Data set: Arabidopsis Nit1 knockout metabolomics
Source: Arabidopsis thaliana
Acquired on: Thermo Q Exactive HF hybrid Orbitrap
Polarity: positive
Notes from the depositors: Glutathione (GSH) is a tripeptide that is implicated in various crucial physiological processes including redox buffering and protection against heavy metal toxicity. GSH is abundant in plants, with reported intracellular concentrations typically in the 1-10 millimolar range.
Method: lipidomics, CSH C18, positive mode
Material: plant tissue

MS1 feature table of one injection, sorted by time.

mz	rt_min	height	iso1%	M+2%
125.6991	9.27	3.7e6	-	-
782.7185	9.27	2.5e6	65	-
125.5911	9.27	2.2e6	-	-
125.4801	9.27	2.2e6	32	-
125.8101	9.27	2.0e6	-	-
125.3690	9.27	1.9e6	-	-
282.3241	9.27	1.8e6	-	-
282.5737	9.27	1.8e6	41	-
282.0740	9.27	1.6e6	-	-
1155.3275	9.27	1.4e6	112	100
1129.4646	9.27	1.3e6	95	-
282.8236	9.27	1.2e6	24	-
1179.3296	9.27	1.2e6	84	105
1130.1701	9.27	1.1e6	-	-
282.5836	9.27	1.0e6	39	-
282.3340	9.27	9.8e5	-	-
282.0840	9.27	9.0e5	-	-
1198.3972	9.27	7.5e5	110	-
1113.2932	9.27	6.8e5	-	-
282.8336	9.27	6.5e5	-	-
630.5824	9.27	5.3e5	-	-
766.5867	9.27	1.7e6	-	-
151.0756	9.28	1.7e6	-	-
353.2480	9.28	7.1e5	-	-
667.5465	9.29	7.1e5	53	-
599.4831	9.30	7.7e5	30	-
191.6591	9.30	5.1e6	18	-
191.6648	9.30	3.7e6	17	-
191.9098	9.30	3.1e6	-	-
787.5807	9.30	2.4e6	52	22
191.9155	9.30	2.1e6	-	-
767.5711	9.30	1.9e6	-	-
767.7197	9.30	1.6e6	-	-
829.5656	9.30	1.0e6	54	34
531.4206	9.30	6.4e5	-	-
557.4360	9.30	6.2e5	-	-
489.3732	9.30	6.2e5	-	-
259.2424	9.30	5.3e5	-	-
793.6616	9.30	5.3e5	-	-
873.6955	9.31	4.8e6	53	18
964.8392	9.31	1.2e6	78	-
679.6191	9.31	1.1e6	-	-
744.6661	9.31	7.3e5	61	-
915.6853	9.31	6.4e5	-	-
395.3680	9.31	6.2e5	-	-
463.3574	9.31	5.5e5	-	-
304.2120	9.32	6.9e5	-	-
786.7497	9.34	1.2e6	45	-
543.4934	9.34	7.4e5	57	-
863.6916	9.34	5.7e5	-	-
706.6511	9.35	3.7e6	60	14
880.7195	9.36	2.2e6	66	22
214.0742	9.36	5.3e5	-	-
656.5988	9.37	1.2e6	53	15
885.6746	9.37	6.8e5	67	25
925.7272	9.39	6.2e5	61	-
920.7722	9.40	1.1e6	60	-
994.8601	9.40	9.7e5	72	29
226.9516	9.41	8.2e5	-	-
1000.8182	9.42	5.5e5	39	-
413.2668	9.42	2.7e6	-	-
644.5986	9.45	1.8e6	49	9
324.2173	9.46	1.3e6	24	-
414.2702	9.46	7.1e5	-	-
856.7399	9.46	5.8e5	76	-
317.1153	9.46	5.8e5	-	-
543.4931	9.46	5.1e5	39	-
160.0759	9.50	2.2e6	13	-
999.8155	9.50	6.7e5	-	-
994.8599	9.52	9.3e5	-	-
1024.8706	9.52	6.2e5	69	29
890.5518	9.52	6.1e5	-	-
743.6484	9.55	7.1e5	73	41
964.8499	9.55	5.8e5	77	-
970.8074	9.55	5.2e5	-	-
704.7083	9.55	2.4e6	57	16
1070.3504	9.55	2.1e6	59	34
896.7887	9.55	1.9e6	72	23
1068.3510	9.55	1.7e6	106	-
679.6192	9.55	1.4e6	54	18
483.4931	9.55	6.7e5	30	-
387.3992	9.55	6.5e5	34	-
670.6143	9.55	6.0e5	39	-
889.5486	9.55	5.5e5	153	-
327.3051	9.55	5.0e5	-	-
415.4306	9.55	5.0e5	34	-
1018.8519	9.57	1.8e6	-	-
981.8073	9.57	8.6e5	73	35
532.5459	9.57	6.6e5	45	-
749.6244	9.58	5.9e5	66	13
1016.8450	9.59	5.4e6	74	-
131.1626	9.59	2.4e6	-	-
1021.8001	9.59	2.0e6	83	30
780.6669	9.59	8.0e5	56	-
214.0743	9.59	6.7e5	-	-
369.3521	9.59	5.5e5	28	-
214.1021	9.61	1.5e6	-	-
681.5595	9.62	1.6e6	47	14
676.6040	9.62	1.5e6	60	15
772.6980	9.62	1.4e6	-	-
133.5902	9.62	1.0e6	28	-
381.3521	9.62	1.0e6	33	-
477.4464	9.62	9.1e5	36	-
133.7013	9.62	7.6e5	19	-
969.8042	9.62	7.1e5	-	-
682.6515	9.62	6.9e5	40	-
844.7397	9.62	6.6e5	46	-
777.6527	9.62	5.6e5	55	-
133.8123	9.62	5.6e5	-	-
812.6385	9.65	8.9e5	61	28
795.6123	9.65	8.8e5	62	27
658.6144	9.68	9.0e5	47	7
772.6977	9.68	1.6e6	62	-
891.6850	9.68	7.4e5	58	22
611.5564	9.68	6.3e5	-	-
901.7269	9.70	5.4e6	68	20
873.7658	9.70	1.0e6	-	-
965.8530	9.70	7.5e5	-	-
940.8352	9.70	6.8e5	58	23
994.8601	9.73	2.7e6	68	28
999.8158	9.73	1.3e6	77	34
680.6224	9.73	8.7e5	-	-
964.8496	9.73	7.6e5	-	-
966.8527	9.73	5.5e5	52	-
367.3365	9.78	6.6e5	-	-
214.1021	9.80	1.3e6	-	-
927.7427	9.81	4.6e6	68	21
708.6666	9.81	9.2e5	50	-
684.6582	9.81	5.8e5	-	-
966.8270	9.83	1.2e6	77	32
676.6040	9.83	1.1e6	44	-
817.7599	9.84	2.2e6	67	25
834.7866	9.84	9.4e5	70	23
381.3521	9.84	5.4e5	-	-
658.6144	9.84	5.1e5	45	-
857.7523	9.85	2.3e6	87	35
673.5932	9.85	1.5e6	48	14
682.6512	9.86	3.6e6	54	-
687.6072	9.87	1.1e6	54	-
993.8838	9.87	5.1e5	-	-
160.0759	9.89	7.7e5	-	-
812.7293	9.89	4.9e6	69	21
545.5091	9.89	2.2e6	46	11
817.6855	9.89	9.8e5	57	-
992.8800	9.89	6.9e5	-	-
327.3050	9.90	6.2e5	32	-
297.2581	9.91	2.4e6	25	-
1144.3689	9.91	2.1e6	66	42
1142.3695	9.91	1.9e6	99	-
664.6036	9.91	1.5e6	44	-
285.2580	9.91	5.1e5	-	-
669.5593	9.91	5.1e5	39	-
257.2267	9.91	1.0e6	22	-
369.3520	9.91	9.6e5	31	-
271.2424	9.91	6.7e5	-	-
424.7940	9.91	6.1e5	59	-
149.1327	9.93	5.4e5	-	-
203.1797	9.93	1.9e6	17	-
191.1796	9.93	1.3e6	15	-
217.1952	9.93	8.5e5	11	-
205.1956	9.93	8.0e5	-	-
177.1641	9.93	5.9e5	-	-
299.2738	9.93	5.3e5	-	-
725.5646	9.94	6.4e5	67	-
214.1056	9.95	6.2e5	-	-
672.6300	10.00	1.8e6	49	11
477.4462	10.00	1.0e6	37	-
779.6689	10.00	6.0e5	57	11
545.5091	10.02	3.0e6	47	10
413.2668	10.02	1.9e6	28	-
817.6846	10.02	7.8e5	71	20
216.9231	10.02	6.4e5	-	-
877.7268	10.06	5.3e6	55	22
846.7559	10.06	4.5e6	54	16
851.7113	10.06	1.3e6	61	17
381.3521	10.06	1.3e6	31	-
839.6691	10.08	1.1e6	71	27
710.6817	10.08	7.3e5	58	-
903.7425	10.09	3.8e6	57	15
774.7135	10.09	2.5e6	60	15
670.6507	10.09	1.9e6	47	13
687.6089	10.09	1.9e6	57	17
327.3051	10.09	1.2e6	29	-
1010.8916	10.09	9.0e5	63	23
806.5346	10.09	6.6e5	46	-
279.2320	10.09	6.2e5	-	-
942.8507	10.09	6.0e5	74	-
311.2736	10.10	5.4e5	-	-
341.3209	10.10	5.9e5	-	-
203.1797	10.11	1.9e6	19	-
690.6199	10.11	1.2e6	54	-
205.1955	10.11	9.9e5	-	-
219.2111	10.11	9.6e5	22	-
217.1952	10.11	8.9e5	14	-
271.2425	10.11	8.6e5	30	-
231.2109	10.11	7.7e5	12	-
163.1482	10.11	6.5e5	-	-
313.2894	10.11	5.8e5	16	-
1014.8289	10.12	5.2e6	78	34
1022.8916	10.12	2.0e6	76	26
